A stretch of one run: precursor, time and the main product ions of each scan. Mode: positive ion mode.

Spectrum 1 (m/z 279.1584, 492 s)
(95.0853, 24.3), (97.0647, 27.5), (119.0852, 27.6), (121.1011, 31.6), (133.1010, 30.8), (149.0233, 34.3), (173.1320, 30.7), (201.1273, 25.3), (215.1429, 25.3), (219.1371, 27.1), (233.1534, 39.0), (243.1371, 28.4), (261.1480, 58.7), (279.1578, 100.0)

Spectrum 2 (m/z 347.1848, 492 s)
(95.0856, 15.0), (107.0854, 15.2), (109.0649, 12.3), (119.0854, 12.4), (135.0803, 12.7), (157.1009, 13.2), (269.1529, 15.6), (283.1686, 23.0), (287.1638, 12.6), (301.1788, 21.7), (311.1635, 14.5), (329.1739, 42.5), (329.2108, 15.3), (347.1837, 100.0)

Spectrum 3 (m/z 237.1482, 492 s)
(107.0854, 32.9), (111.1167, 34.1), (121.1011, 25.4), (149.0958, 25.6), (149.1323, 29.7), (159.1167, 32.7), (173.1324, 28.8), (177.0909, 31.5), (177.1271, 46.5), (179.1065, 41.5), (191.1428, 69.9), (195.1378, 34.9), (219.1379, 82.3), (237.1476, 100.0)

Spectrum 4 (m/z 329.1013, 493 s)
(95.0491, 2.6), (107.0855, 2.7), (165.0545, 6.2), (219.0650, 3.6), (253.0489, 2.5), (267.0660, 2.6), (283.1689, 4.0), (295.0594, 14.0), (296.0672, 15.7), (299.0540, 16.6), (311.1632, 3.9), (313.0695, 22.2), (314.0774, 10.8), (329.1015, 100.0)

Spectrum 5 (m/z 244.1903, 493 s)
(81.0699, 6.6), (83.0855, 7.5), (93.0698, 7.0), (107.0855, 5.6), (111.0803, 4.0), (121.1010, 4.4), (149.1323, 26.6), (159.1166, 5.7), (166.1589, 19.9), (167.1429, 12.9), (177.1272, 4.1), (184.1694, 4.4), (194.1537, 5.1), (212.1643, 100.0)

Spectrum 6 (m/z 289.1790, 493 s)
(95.0853, 18.0), (107.0853, 20.6), (119.0855, 18.3), (121.1012, 18.8), (133.1008, 23.3), (145.1010, 26.0), (151.0753, 29.5), (159.1167, 20.2), (173.0958, 19.6), (187.1116, 19.6), (229.1580, 25.1), (243.1740, 18.1), (271.1691, 100.0), (289.1792, 85.5)

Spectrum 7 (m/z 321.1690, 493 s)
(107.0854, 41.4), (109.0648, 34.7), (119.0854, 36.5), (133.1009, 36.9), (135.0804, 33.1), (159.1164, 32.5), (215.1432, 29.9), (243.1381, 32.4), (257.1530, 41.1), (261.1481, 30.5), (275.1639, 44.7), (303.1584, 52.8), (303.1949, 41.1), (321.1679, 100.0)

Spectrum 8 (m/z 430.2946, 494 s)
(81.0335, 10.8), (93.0698, 13.8), (95.0490, 15.3), (95.0854, 8.1), (96.0806, 87.7), (107.0854, 11.2), (109.0647, 16.0), (109.1010, 8.5), (112.0755, 85.0), (119.0854, 8.9), (121.0646, 10.9), (121.1010, 9.4), (124.0756, 8.9), (430.2947, 100.0)

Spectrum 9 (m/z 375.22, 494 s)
(81.0699, 21.1), (93.0698, 20.3), (105.0698, 19.8), (107.0852, 21.4), (119.0854, 25.4), (121.1010, 20.2), (123.0803, 18.6), (133.1010, 25.7), (145.1013, 24.1), (311.1631, 19.0), (329.1735, 18.8), (357.1676, 19.6), (357.2054, 40.7), (375.2153, 100.0)

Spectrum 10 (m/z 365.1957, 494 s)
(81.0699, 24.7), (95.0857, 23.5), (107.0854, 33.4), (119.0853, 22.0), (133.1010, 23.3), (135.0801, 24.9), (145.1010, 22.3), (159.1169, 22.8), (161.0956, 21.8), (287.1635, 30.1), (301.1787, 32.1), (329.1733, 40.4), (347.1847, 53.5), (365.1946, 100.0)

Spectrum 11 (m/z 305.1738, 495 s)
(95.0852, 16.5), (107.0854, 18.4), (119.0854, 23.8), (157.1012, 20.6), (159.1166, 21.4), (171.1167, 17.4), (227.1427, 22.3), (241.1587, 18.8), (245.1532, 22.4), (247.1321, 16.3), (259.1686, 24.7), (269.1527, 20.1), (287.1635, 45.4), (305.1732, 100.0)

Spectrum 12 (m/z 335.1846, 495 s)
(81.0700, 19.3), (95.0855, 21.0), (107.0853, 21.0), (109.0648, 20.9), (109.1011, 21.2), (119.0855, 22.7), (133.1013, 19.5), (159.1167, 21.3), (219.1005, 20.3), (271.1687, 26.2), (303.1579, 34.3), (317.1741, 45.8), (317.2101, 19.6), (335.1835, 100.0)

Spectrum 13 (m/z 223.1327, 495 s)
(93.0698, 30.7), (95.0854, 37.2), (107.0854, 61.3), (121.1011, 45.8), (135.1165, 43.5), (137.0961, 29.6), (145.1010, 41.0), (149.0959, 31.9), (159.1165, 36.4), (163.1117, 86.0), (177.1270, 44.4), (191.1063, 29.9), (205.1223, 68.5), (223.1318, 100.0)

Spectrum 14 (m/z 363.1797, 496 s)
(93.0698, 19.4), (95.0853, 19.6), (105.0697, 20.4), (107.0852, 29.7), (109.0649, 21.3), (119.0853, 24.8), (123.0805, 21.8), (145.1011, 20.8), (159.1165, 20.3), (299.1638, 21.9), (317.1743, 22.8), (345.1689, 37.6), (345.2059, 26.4), (363.1779, 100.0)

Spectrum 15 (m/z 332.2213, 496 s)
(85.0648, 100.0), (132.0442, 3.6), (230.1535, 16.6), (231.1378, 2.7), (248.1641, 67.6), (290.2112, 2.1), (314.2128, 5.8), (332.2215, 91.0)

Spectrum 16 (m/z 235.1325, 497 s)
(105.0697, 18.3), (119.0855, 20.1), (133.1010, 23.5), (147.0802, 20.8), (147.1166, 14.9), (157.1011, 20.2), (159.1167, 16.6), (161.0960, 45.6), (175.1118, 27.6), (175.1478, 13.5), (189.1272, 16.9), (203.1063, 29.2), (217.1219, 22.2), (235.1326, 100.0)

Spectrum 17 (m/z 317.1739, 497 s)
(81.0699, 15.8), (95.0854, 20.5), (105.0698, 15.5), (119.0853, 16.6), (143.0707, 17.2), (145.1009, 16.3), (171.1166, 19.0), (183.1163, 16.3), (239.1438, 15.5), (257.1534, 25.2), (271.1689, 30.7), (299.1635, 37.2), (299.1996, 19.3), (317.1731, 100.0)

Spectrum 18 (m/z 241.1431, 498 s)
(95.0854, 18.3), (107.0854, 38.2), (109.1012, 16.7), (119.0854, 20.7), (121.1010, 100.0), (125.0959, 39.8), (135.1166, 94.9), (145.1010, 17.8), (163.1116, 58.6), (177.1272, 26.8), (181.1220, 29.9), (205.1221, 54.2), (223.1323, 39.1), (241.1424, 61.7)

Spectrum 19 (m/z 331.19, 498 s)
(81.0700, 11.9), (107.0854, 15.2), (133.1010, 12.9), (135.0803, 12.2), (143.0855, 12.1), (145.1011, 14.9), (159.1166, 12.0), (253.1576, 12.4), (267.1736, 12.7), (285.1843, 15.4), (295.1685, 13.5), (313.1428, 12.0), (313.1790, 28.0), (331.1888, 100.0)

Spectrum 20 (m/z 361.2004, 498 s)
(81.0700, 15.8), (93.0696, 14.6), (105.0694, 13.7), (129.0182, 17.6), (135.0799, 13.0), (145.1013, 14.8), (159.1163, 12.6), (171.1167, 14.8), (297.1841, 15.6), (315.1949, 12.8), (325.1786, 13.8), (343.1526, 15.0), (343.1895, 29.7), (361.1992, 100.0)

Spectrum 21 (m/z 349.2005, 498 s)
(81.0701, 24.4), (93.0699, 21.6), (107.0853, 34.7), (109.1010, 23.0), (119.0853, 21.1), (135.0803, 22.6), (145.1011, 25.1), (159.1165, 25.7), (171.1167, 20.7), (285.1841, 35.4), (303.1950, 22.4), (313.1788, 44.0), (331.1895, 75.9), (349.1993, 100.0)

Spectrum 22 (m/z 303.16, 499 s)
(105.0695, 13.2), (119.0855, 14.5), (135.0801, 13.7), (145.1011, 16.1), (149.0960, 13.0), (157.1010, 13.6), (159.1170, 13.8), (171.1165, 14.5), (211.1486, 17.1), (243.1376, 16.2), (257.1533, 26.8), (285.1477, 30.9), (285.1842, 25.4), (303.1570, 100.0)

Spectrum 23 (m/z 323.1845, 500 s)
(93.0700, 28.0), (95.0854, 29.9), (107.0854, 29.0), (109.0646, 27.2), (109.1009, 32.0), (123.0802, 27.0), (133.1013, 32.6), (149.0963, 27.2), (245.1533, 37.2), (259.1685, 39.6), (277.1795, 26.1), (287.1632, 32.1), (305.1737, 67.8), (323.1833, 100.0)

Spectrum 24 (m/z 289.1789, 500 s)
(145.1010, 20.9), (151.0752, 35.4), (157.1009, 19.0), (159.1166, 17.2), (171.1162, 18.1), (173.0960, 18.9), (185.1318, 17.7), (187.1114, 17.5), (229.1218, 17.2), (229.1574, 19.9), (243.1370, 17.6), (243.1740, 21.8), (271.1690, 79.6), (289.1791, 100.0)

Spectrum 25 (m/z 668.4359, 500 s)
(81.0699, 4.6), (88.0392, 23.2), (93.0697, 4.0), (107.0853, 5.9), (111.0803, 6.7), (119.0853, 5.8), (121.1010, 8.6), (155.1064, 5.5), (175.1478, 4.5), (280.1898, 6.0), (298.2006, 8.5), (632.4160, 4.4), (650.4249, 15.2), (668.4366, 100.0)

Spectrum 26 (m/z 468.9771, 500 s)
(145.0643, 1.1), (145.1009, 0.8), (146.0725, 1.0), (168.0053, 2.5), (169.0129, 13.6), (174.0674, 28.4), (175.0752, 8.6), (186.0156, 2.5), (209.0441, 0.9), (300.9703, 1.7), (324.0621, 1.0), (326.9508, 1.9), (327.0489, 1.2), (468.9772, 100.0)

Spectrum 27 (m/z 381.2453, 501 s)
(81.0700, 17.5), (93.0697, 20.9), (95.0854, 18.0), (105.0698, 17.7), (107.0853, 17.5), (109.0649, 14.1), (121.0647, 15.2), (121.1012, 15.8), (131.0853, 13.5), (133.1010, 14.0), (159.1167, 13.3), (171.1160, 13.2), (177.1273, 15.5), (381.2473, 100.0)

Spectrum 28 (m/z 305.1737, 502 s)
(83.0490, 18.6), (97.0648, 19.0), (107.0852, 19.6), (109.0646, 20.9), (119.0853, 19.5), (145.1008, 20.8), (151.0750, 23.9), (159.1164, 20.8), (227.1428, 23.2), (245.1531, 22.0), (259.1685, 28.4), (269.1526, 22.7), (287.1635, 56.2), (305.1729, 100.0)

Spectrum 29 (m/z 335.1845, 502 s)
(95.0854, 20.5), (105.0697, 23.3), (107.0854, 25.5), (109.1011, 18.9), (121.1010, 28.9), (123.0801, 19.2), (133.1011, 20.5), (159.1166, 21.0), (271.1690, 23.8), (289.1790, 22.6), (299.1635, 24.2), (303.1578, 18.8), (317.1768, 39.9), (335.1840, 100.0)

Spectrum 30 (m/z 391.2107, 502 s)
(81.0698, 8.5), (95.0853, 9.3), (107.0853, 12.3), (109.0647, 9.2), (109.1012, 8.6), (119.0854, 11.7), (121.1008, 11.6), (145.1012, 11.5), (149.0232, 100.0), (149.0960, 9.9), (171.1164, 9.4), (355.1900, 10.2), (373.2003, 18.9), (391.2117, 69.0)

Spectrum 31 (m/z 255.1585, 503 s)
(95.0854, 5.9), (107.0852, 3.9), (109.1010, 17.6), (125.0959, 5.5), (135.0802, 4.3), (137.0959, 6.0), (139.0751, 12.4), (149.1322, 12.2), (151.1479, 10.8), (167.1427, 7.9), (191.1425, 4.4), (193.1584, 3.6), (195.1376, 100.0), (255.1575, 7.8)

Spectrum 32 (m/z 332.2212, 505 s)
(85.0647, 71.6), (162.1273, 6.8), (230.1536, 8.8), (248.1640, 100.0), (290.2104, 2.1), (314.2109, 7.8), (332.2214, 93.3)

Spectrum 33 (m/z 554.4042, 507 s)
(95.0854, 5.7), (107.0853, 2.7), (138.0913, 3.3), (156.1018, 10.0), (238.1798, 6.8), (294.2058, 4.9), (312.2159, 11.7), (444.3462, 7.8), (462.3573, 7.4), (480.3671, 4.9), (500.3719, 5.7), (518.3831, 15.1), (536.3933, 19.7), (554.4044, 100.0)

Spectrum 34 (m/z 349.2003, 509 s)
(107.0855, 24.5), (109.1011, 19.1), (119.0855, 20.3), (123.0802, 21.6), (133.1008, 20.6), (145.1012, 23.5), (157.1008, 21.0), (159.1168, 18.2), (171.1168, 20.0), (271.1686, 21.7), (285.1842, 23.6), (313.1790, 26.7), (331.1897, 41.0), (349.1988, 100.0)

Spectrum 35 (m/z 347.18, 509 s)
(81.0699, 15.3), (95.0853, 16.9), (107.0854, 18.0), (109.1011, 18.2), (119.0853, 18.8), (145.1014, 16.2), (149.0961, 14.5), (269.1529, 14.3), (283.1683, 18.0), (287.1642, 14.2), (301.1786, 21.8), (311.1625, 17.3), (329.1735, 30.1), (347.1829, 100.0)

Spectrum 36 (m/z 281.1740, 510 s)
(95.0854, 66.1), (107.0853, 54.1), (119.0854, 71.2), (133.1005, 64.1), (145.1009, 51.9), (147.1163, 53.9), (161.0957, 50.1), (189.1268, 73.7), (217.1221, 76.2), (221.1532, 57.3), (235.1684, 51.9), (249.1484, 58.4), (263.1637, 100.0), (281.1742, 89.0)

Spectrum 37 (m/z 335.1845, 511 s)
(93.0697, 24.5), (95.0853, 22.4), (105.0696, 23.6), (107.0853, 26.6), (109.1010, 25.4), (119.0857, 22.6), (121.1012, 31.7), (145.1013, 24.3), (147.1166, 24.0), (271.1690, 30.1), (289.1797, 21.8), (299.1629, 21.8), (317.1780, 47.6), (335.1849, 100.0)

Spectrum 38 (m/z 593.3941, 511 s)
(119.0857, 1.0), (214.1589, 26.7), (215.1678, 2.0), (216.1762, 3.0), (228.1748, 1.4), (229.1823, 11.2), (256.2063, 9.1), (324.2678, 4.2), (461.3517, 10.7), (513.3870, 3.0), (531.3953, 2.8), (575.2951, 1.1), (575.3800, 7.3), (593.3948, 100.0)

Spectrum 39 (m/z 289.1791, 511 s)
(109.0647, 18.0), (133.1010, 14.6), (145.1010, 14.6), (151.0751, 100.0), (159.1163, 14.2), (171.1166, 16.6), (185.1323, 15.1), (187.1111, 16.3), (229.1214, 17.7), (229.1579, 17.2), (231.1374, 14.6), (271.1328, 14.7), (271.1688, 36.8), (289.1788, 81.5)

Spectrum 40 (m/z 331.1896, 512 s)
(81.0698, 3.9), (93.0700, 4.0), (95.0855, 3.8), (107.0855, 4.4), (113.0595, 100.0), (145.1009, 3.7), (171.1165, 3.7), (203.1071, 4.3), (267.1747, 3.7), (271.1687, 4.6), (285.1844, 5.0), (295.1685, 3.8), (313.1790, 10.9), (331.1895, 33.9)

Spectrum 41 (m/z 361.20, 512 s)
(95.0855, 12.2), (107.0854, 17.1), (119.0854, 17.2), (129.0181, 15.6), (133.1010, 11.7), (145.1010, 13.5), (157.1009, 13.5), (159.1164, 14.1), (283.1686, 12.1), (297.1836, 15.1), (315.1943, 11.6), (325.1794, 12.2), (343.1898, 24.6), (361.1989, 100.0)

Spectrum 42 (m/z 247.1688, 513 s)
(81.0699, 32.5), (105.0698, 35.4), (109.0647, 44.4), (131.0854, 38.4), (145.1010, 34.0), (159.1166, 45.5), (187.1112, 27.8), (187.1479, 46.0), (201.1271, 32.0), (205.1583, 33.0), (211.1476, 32.5), (229.1223, 27.5), (229.1581, 36.9), (247.1689, 100.0)

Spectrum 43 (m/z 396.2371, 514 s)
(83.0491, 5.9), (121.1011, 12.4), (159.1166, 14.6), (201.1270, 7.1), (205.1219, 8.1), (221.1532, 23.5), (229.1223, 11.1), (245.1534, 10.2), (247.1325, 10.8), (259.1690, 5.7), (287.1631, 8.4), (329.1744, 6.0), (347.1849, 100.0), (361.2011, 6.1)

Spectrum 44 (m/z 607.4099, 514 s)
(95.0490, 0.9), (119.0856, 0.9), (135.0800, 0.8), (214.1586, 29.9), (215.1668, 1.0), (216.1744, 3.7), (228.1743, 2.8), (229.1823, 12.0), (256.2050, 11.0), (324.2686, 4.0), (339.2922, 0.9), (461.3549, 3.0), (589.4027, 5.9), (607.4109, 100.0)

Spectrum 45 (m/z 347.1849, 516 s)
(85.0647, 15.2), (107.0853, 18.8), (109.0650, 14.6), (119.0853, 17.1), (157.1007, 18.0), (159.1165, 21.0), (229.1226, 15.0), (283.1690, 18.0), (287.1636, 19.4), (301.1787, 15.0), (311.1634, 15.5), (329.1741, 31.1), (329.2113, 15.0), (347.1837, 100.0)

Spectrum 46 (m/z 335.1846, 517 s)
(95.0853, 27.8), (97.0281, 25.5), (107.0854, 33.3), (145.1009, 24.8), (157.1008, 23.8), (205.1222, 24.6), (233.1167, 51.4), (271.1691, 23.7), (289.1790, 29.5), (299.1996, 39.0), (303.1583, 29.4), (317.1737, 37.9), (317.2107, 45.9), (335.1838, 100.0)

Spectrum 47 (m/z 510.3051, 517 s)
(81.0698, 21.7), (93.0697, 34.2), (105.0697, 20.3), (107.0852, 26.3), (119.0854, 20.1), (121.0646, 53.8), (135.0802, 31.7), (153.0906, 24.2), (159.1167, 22.2), (438.2646, 19.6), (456.2730, 36.3), (474.2847, 75.4), (492.2946, 100.0), (510.3059, 54.2)

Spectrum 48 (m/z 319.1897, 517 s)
(95.0855, 15.5), (107.0858, 17.9), (119.0853, 16.5), (121.1006, 16.1), (129.0182, 22.7), (145.1016, 15.2), (157.1009, 17.4), (159.1169, 16.5), (171.1168, 18.2), (273.1842, 19.8), (283.1688, 17.7), (301.1429, 16.9), (301.1792, 40.5), (319.1890, 100.0)

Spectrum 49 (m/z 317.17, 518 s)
(81.0697, 13.0), (105.0697, 14.0), (107.0856, 14.8), (133.1009, 12.8), (145.1010, 12.6), (157.1017, 14.0), (159.1171, 13.1), (173.0952, 13.6), (197.1321, 13.8), (257.1535, 15.0), (271.1691, 26.5), (299.1631, 31.7), (299.1994, 18.8), (317.1729, 100.0)

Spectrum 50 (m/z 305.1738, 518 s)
(107.0854, 22.4), (109.0647, 20.1), (113.0596, 26.8), (119.0853, 23.7), (121.1010, 20.2), (129.0179, 19.2), (157.1012, 22.4), (159.1163, 19.3), (163.0754, 25.5), (227.1431, 25.4), (245.1529, 26.2), (259.1685, 23.5), (287.1637, 52.1), (305.1730, 100.0)

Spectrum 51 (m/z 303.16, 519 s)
(107.0853, 13.3), (145.1011, 13.4), (147.1170, 13.3), (157.1009, 17.9), (197.1322, 15.3), (203.1066, 14.5), (225.1277, 12.8), (243.1369, 17.5), (245.1168, 19.1), (257.1534, 22.1), (285.1484, 28.8), (285.1847, 26.2), (294.1946, 18.1), (303.1573, 100.0)

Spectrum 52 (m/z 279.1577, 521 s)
(81.0699, 24.4), (107.0854, 25.8), (109.1010, 23.5), (119.0855, 32.4), (133.1009, 26.2), (149.0232, 45.4), (149.0957, 23.2), (159.1164, 29.5), (173.1328, 25.5), (219.1383, 29.9), (233.1531, 26.0), (247.1323, 26.0), (261.1481, 48.5), (279.1577, 100.0)

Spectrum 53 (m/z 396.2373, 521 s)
(83.0491, 100.0), (95.0490, 51.0), (95.0854, 30.6), (107.0853, 21.4), (121.1009, 27.7), (123.0801, 19.7), (137.0957, 16.3), (139.1116, 33.9), (163.1114, 17.0), (165.0908, 96.6), (179.1428, 39.6), (361.2029, 14.9), (378.2276, 25.4), (396.2364, 17.5)

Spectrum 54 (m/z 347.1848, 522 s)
(81.0700, 14.0), (107.0855, 22.6), (129.0179, 15.6), (131.0849, 14.3), (145.1006, 15.3), (157.1012, 15.8), (159.1169, 14.7), (269.1533, 14.0), (283.1687, 24.8), (301.1789, 25.7), (311.1633, 14.2), (315.1567, 23.2), (329.1741, 49.0), (347.1834, 100.0)

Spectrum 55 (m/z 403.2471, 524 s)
(81.0701, 42.4), (93.0698, 46.2), (95.0855, 100.0), (107.0852, 40.7), (109.0647, 43.5), (109.1011, 61.1), (119.0853, 56.4), (121.0646, 43.3), (131.0856, 46.1), (133.1010, 77.6), (147.0801, 42.1), (149.0957, 50.1), (169.0858, 49.1), (403.2488, 67.0)

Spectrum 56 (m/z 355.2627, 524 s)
(81.0699, 21.7), (95.0853, 24.3), (105.0697, 21.4), (107.0853, 36.4), (109.1011, 17.9), (119.0853, 26.1), (123.0803, 17.2), (131.0852, 17.7), (133.1008, 26.1), (145.1012, 26.9), (157.1013, 17.1), (159.1166, 18.5), (337.1778, 20.1), (355.2626, 100.0)

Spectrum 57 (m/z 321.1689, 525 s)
(95.0854, 24.6), (105.0699, 21.9), (107.0853, 25.1), (119.0856, 24.9), (121.1009, 21.2), (133.1008, 27.1), (145.1012, 23.4), (159.1171, 21.4), (261.1482, 32.3), (275.1643, 22.2), (285.1848, 23.3), (303.1582, 37.5), (303.1945, 28.4), (321.1676, 100.0)

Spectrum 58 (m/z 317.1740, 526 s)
(93.0695, 17.6), (95.0853, 16.0), (105.0697, 15.9), (107.0854, 16.8), (119.0853, 18.6), (131.0860, 15.6), (145.1007, 17.6), (171.1167, 16.6), (197.1318, 17.6), (257.1539, 17.4), (271.1689, 18.6), (299.1634, 30.3), (299.1994, 17.9), (317.1730, 100.0)

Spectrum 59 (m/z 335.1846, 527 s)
(81.0699, 22.6), (95.0853, 27.7), (107.0850, 25.1), (109.1011, 32.4), (119.0853, 26.1), (133.1007, 28.9), (145.1014, 25.7), (147.1164, 22.3), (159.1169, 27.6), (257.1533, 34.6), (275.1640, 22.3), (317.1737, 33.1), (317.2104, 35.0), (335.1831, 100.0)

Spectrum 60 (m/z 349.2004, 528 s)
(95.0854, 17.3), (109.1011, 15.4), (119.0854, 15.7), (203.1066, 17.8), (211.1483, 16.0), (219.1015, 28.1), (229.1220, 18.0), (257.1532, 36.5), (271.1688, 15.8), (285.1839, 32.9), (303.1942, 22.4), (313.1791, 29.5), (331.1894, 39.2), (349.1996, 100.0)

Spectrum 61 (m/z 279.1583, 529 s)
(107.0853, 24.3), (119.0855, 22.4), (121.1011, 23.2), (133.1012, 29.0), (145.1008, 29.7), (149.0234, 49.2), (159.1167, 34.1), (173.1323, 24.1), (187.1115, 23.7), (201.1271, 27.9), (219.1378, 66.2), (233.1538, 25.0), (261.1482, 48.1), (279.1576, 100.0)

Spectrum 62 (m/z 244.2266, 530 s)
(76.0392, 10.2), (81.0695, 1.6), (85.1011, 2.6), (107.0853, 2.2), (198.2216, 25.7), (230.1463, 2.4), (244.2268, 100.0)

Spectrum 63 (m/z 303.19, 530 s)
(97.0647, 68.8), (107.0851, 49.5), (109.0646, 80.3), (119.0852, 45.9), (145.1009, 46.0), (157.1012, 49.0), (159.1166, 45.6), (215.1426, 54.4), (242.2388, 76.2), (243.1378, 70.5), (245.1167, 66.0), (257.1533, 52.1), (285.1480, 79.5), (285.1844, 100.0)

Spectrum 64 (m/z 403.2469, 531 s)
(81.0698, 37.4), (93.0700, 42.5), (95.0854, 100.0), (105.0696, 39.9), (107.0853, 35.8), (109.1013, 56.7), (133.1011, 47.4), (137.0962, 59.9), (145.1003, 40.0), (149.0959, 40.4), (177.0903, 40.4), (371.1830, 35.8), (385.2383, 37.4), (403.2483, 64.6)

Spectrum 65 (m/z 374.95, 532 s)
(109.0646, 2.0), (220.9833, 26.7), (222.9813, 26.8), (301.8989, 100.0), (332.9406, 2.3), (343.9103, 2.0), (357.2057, 3.3), (374.9529, 9.4)

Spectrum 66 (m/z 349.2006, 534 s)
(95.0854, 17.8), (107.0853, 21.6), (109.1012, 17.0), (119.0851, 18.2), (145.1012, 18.8), (157.1014, 22.4), (159.1167, 19.5), (233.1159, 23.3), (285.1842, 24.0), (303.1926, 18.4), (313.1783, 18.8), (331.1898, 36.7), (332.1930, 36.2), (349.1988, 100.0)

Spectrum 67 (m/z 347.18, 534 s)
(81.0699, 15.7), (95.0852, 13.9), (107.0851, 16.4), (109.1013, 14.5), (135.0805, 15.0), (145.1009, 14.0), (159.0805, 19.9), (171.1164, 20.5), (199.1110, 14.3), (283.1685, 22.4), (287.1623, 14.5), (301.1792, 18.2), (329.1735, 28.7), (347.1834, 100.0)

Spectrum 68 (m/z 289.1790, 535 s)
(119.0854, 15.5), (129.0910, 18.8), (145.1013, 15.7), (149.0596, 20.1), (151.0751, 18.2), (159.1165, 16.1), (171.1167, 16.5), (187.1115, 17.1), (189.1270, 15.9), (229.1583, 18.9), (231.1377, 15.9), (243.1740, 17.8), (271.1689, 52.9), (289.1789, 100.0)

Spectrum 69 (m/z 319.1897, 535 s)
(93.0697, 20.5), (107.0853, 25.2), (119.0854, 20.8), (121.1012, 19.1), (129.0180, 24.8), (145.1012, 24.2), (171.1169, 18.8), (255.1753, 18.2), (259.1683, 19.1), (273.1844, 26.5), (283.1690, 20.2), (287.1638, 20.1), (301.1793, 47.0), (319.1892, 100.0)

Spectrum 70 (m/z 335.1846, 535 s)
(81.0700, 32.1), (95.0852, 35.7), (107.0854, 29.8), (109.1010, 47.2), (119.0855, 36.6), (121.1006, 28.8), (133.1010, 29.8), (159.1165, 29.7), (257.1535, 28.0), (271.1689, 27.5), (275.1640, 34.6), (289.1792, 36.7), (317.1741, 50.8), (335.1833, 100.0)

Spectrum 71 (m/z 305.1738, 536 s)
(107.0853, 14.7), (109.0646, 34.7), (119.0855, 17.2), (121.1012, 15.2), (129.0181, 14.5), (145.1010, 15.5), (157.1011, 18.9), (159.1168, 16.8), (161.0962, 14.9), (245.1537, 22.8), (259.1692, 21.5), (287.1636, 40.8), (287.1993, 14.8), (305.1731, 100.0)

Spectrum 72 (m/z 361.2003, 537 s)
(97.0646, 13.5), (105.0699, 14.9), (107.0854, 15.4), (109.1012, 12.9), (119.0853, 13.4), (121.1011, 13.0), (127.0389, 21.7), (129.0179, 20.1), (135.0804, 12.2), (145.1016, 16.0), (325.1777, 15.7), (329.1733, 13.4), (343.1896, 24.8), (361.1990, 100.0)

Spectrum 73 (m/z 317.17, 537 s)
(93.0699, 13.6), (105.0697, 13.5), (109.1012, 14.3), (119.0854, 18.4), (133.1011, 14.0), (145.1011, 17.2), (159.1163, 13.9), (169.1012, 17.4), (171.1165, 15.8), (175.1116, 13.9), (271.1688, 25.3), (299.1636, 31.9), (299.1994, 15.0), (317.1731, 100.0)

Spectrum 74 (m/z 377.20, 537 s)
(81.0698, 78.4), (93.0698, 77.0), (107.0854, 71.8), (119.0853, 73.3), (121.1004, 88.6), (133.1009, 82.1), (145.1009, 100.0), (149.0961, 74.2), (161.0957, 66.1), (189.1271, 81.3), (274.1932, 63.1), (345.1699, 89.1), (359.1852, 89.4), (359.2230, 69.8)

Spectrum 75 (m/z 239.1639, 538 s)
(81.0700, 3.6), (85.0648, 35.8), (95.0854, 4.1), (109.0647, 20.4), (109.1010, 5.6), (119.0855, 4.3), (137.0959, 39.2), (151.0752, 16.2), (161.0959, 3.3), (179.1065, 17.6), (193.1221, 39.6), (193.1578, 3.6), (221.1534, 39.3), (239.1637, 100.0)

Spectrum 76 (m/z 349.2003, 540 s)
(81.0700, 22.0), (95.0491, 20.4), (95.0852, 22.7), (105.0698, 23.4), (107.0854, 35.4), (109.1010, 25.3), (119.0854, 26.8), (121.1012, 20.4), (135.0804, 21.9), (157.1009, 25.7), (203.1063, 20.3), (285.1845, 24.0), (331.1896, 47.6), (349.1990, 100.0)

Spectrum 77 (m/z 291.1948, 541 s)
(107.0854, 8.3), (119.0853, 8.1), (133.1011, 10.2), (171.1166, 11.5), (175.1116, 16.3), (203.1427, 10.9), (213.1634, 11.9), (215.1429, 8.2), (229.1583, 14.2), (231.1389, 8.2), (231.1740, 28.8), (255.1742, 15.7), (273.1842, 100.0), (291.1944, 47.2)

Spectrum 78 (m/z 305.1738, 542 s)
(107.0854, 19.0), (121.1011, 21.7), (129.0181, 22.9), (145.1010, 30.4), (157.1011, 19.3), (159.1165, 23.7), (185.1326, 18.9), (203.1063, 22.1), (227.1427, 29.2), (245.1526, 23.2), (259.1682, 27.1), (287.1633, 74.3), (287.1993, 21.1), (305.1731, 100.0)

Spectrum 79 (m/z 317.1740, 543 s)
(81.0700, 8.9), (93.0698, 9.6), (107.0854, 9.9), (109.1010, 7.9), (119.0854, 11.5), (159.1165, 9.6), (161.0962, 8.3), (171.1164, 8.1), (197.1323, 8.2), (257.1531, 13.4), (271.1687, 14.8), (299.1628, 14.5), (299.1975, 9.9), (317.1732, 100.0)

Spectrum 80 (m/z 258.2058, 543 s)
(81.0699, 9.2), (83.0855, 6.7), (93.0698, 3.5), (95.0854, 7.6), (97.1011, 5.3), (107.0854, 7.0), (121.1010, 6.8), (163.1478, 20.5), (173.1322, 8.2), (180.1744, 22.0), (181.1584, 9.7), (198.1847, 3.9), (208.1691, 5.2), (226.1799, 100.0)

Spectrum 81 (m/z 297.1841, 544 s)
(95.0854, 11.2), (119.0854, 31.2), (121.1009, 8.5), (133.1009, 12.2), (145.1011, 12.4), (157.1012, 8.7), (159.1166, 13.7), (195.1167, 8.4), (209.1323, 17.3), (237.1645, 13.4), (247.1686, 13.4), (251.1793, 23.9), (253.1946, 10.2), (297.1838, 100.0)

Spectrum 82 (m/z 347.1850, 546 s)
(119.0856, 18.3), (121.1009, 16.1), (157.1005, 18.1), (159.1167, 17.2), (171.1165, 16.2), (183.1170, 17.0), (187.1120, 15.9), (213.1262, 16.2), (283.1686, 27.2), (287.1633, 17.2), (301.1784, 27.6), (311.1624, 31.4), (329.1742, 29.4), (347.1837, 100.0)

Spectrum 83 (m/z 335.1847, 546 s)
(81.0699, 29.8), (95.0854, 28.4), (107.0854, 30.7), (121.1009, 34.0), (133.1010, 31.3), (145.1014, 28.0), (147.1170, 31.8), (159.1166, 31.7), (275.1262, 33.9), (299.1996, 26.5), (317.1736, 43.4), (317.2107, 33.4), (318.1769, 30.1), (335.1829, 100.0)

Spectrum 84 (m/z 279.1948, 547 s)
(95.0853, 7.2), (107.0854, 7.2), (119.0853, 8.6), (145.1010, 25.2), (149.0233, 9.3), (159.1166, 26.3), (191.1064, 17.7), (201.1634, 28.3), (205.1223, 12.5), (205.1586, 16.5), (219.1738, 7.1), (247.1688, 100.0), (261.1478, 8.3), (279.1949, 17.7)

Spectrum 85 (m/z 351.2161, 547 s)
(93.0696, 31.0), (95.0853, 25.1), (107.0854, 40.6), (119.0851, 34.6), (121.1009, 30.7), (145.1008, 26.4), (159.1166, 32.0), (163.1117, 25.8), (235.1327, 89.6), (287.2003, 25.7), (315.1945, 36.1), (319.1884, 35.4), (333.2052, 77.3), (351.2149, 100.0)

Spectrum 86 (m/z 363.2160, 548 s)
(95.0854, 19.2), (109.0645, 24.4), (119.0854, 21.4), (133.1012, 20.6), (145.1010, 19.5), (149.0960, 18.5), (157.1012, 19.8), (159.1168, 23.3), (171.1162, 19.5), (173.1324, 20.5), (199.1115, 19.9), (327.1945, 20.7), (345.2056, 24.8), (363.2144, 100.0)

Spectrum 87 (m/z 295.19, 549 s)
(81.0698, 20.0), (119.0852, 22.2), (133.1009, 22.7), (137.0595, 44.0), (149.0232, 100.0), (175.1111, 25.8), (179.1065, 24.1), (193.1223, 22.6), (203.1061, 20.7), (214.1583, 26.1), (221.1168, 64.1), (231.1788, 21.6), (239.1269, 41.0), (277.1787, 87.4)

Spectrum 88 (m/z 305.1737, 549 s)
(107.0853, 26.9), (109.0646, 36.9), (109.1012, 21.7), (145.1010, 22.3), (153.0907, 27.4), (157.1011, 21.7), (163.0750, 23.5), (195.1012, 36.6), (205.1228, 21.4), (227.1431, 23.3), (245.1530, 32.7), (259.1687, 26.8), (287.1634, 58.1), (305.1731, 100.0)

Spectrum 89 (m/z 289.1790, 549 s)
(109.0647, 19.8), (145.1010, 20.2), (151.0752, 26.5), (159.1166, 19.1), (161.0960, 20.1), (171.1163, 18.3), (173.0957, 17.5), (187.1114, 20.0), (215.1066, 18.9), (229.1584, 20.4), (243.1741, 20.3), (271.1326, 17.6), (271.1688, 57.9), (289.1788, 100.0)

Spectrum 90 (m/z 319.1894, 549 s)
(81.0699, 17.7), (95.0852, 21.0), (107.0851, 18.4), (119.0855, 21.6), (129.0178, 23.3), (133.1009, 19.7), (145.1005, 17.6), (157.1010, 20.9), (171.1164, 22.1), (199.1116, 18.0), (273.1841, 20.5), (283.1686, 22.0), (301.1787, 51.0), (319.1888, 100.0)

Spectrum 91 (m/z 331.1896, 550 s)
(93.0700, 10.9), (107.0856, 11.0), (109.0648, 10.8), (109.1010, 10.6), (119.0854, 11.1), (145.1009, 14.1), (159.1164, 11.5), (171.1171, 11.1), (173.0963, 10.7), (271.1694, 15.6), (285.1843, 23.5), (295.1689, 11.3), (313.1787, 30.4), (331.1878, 100.0)
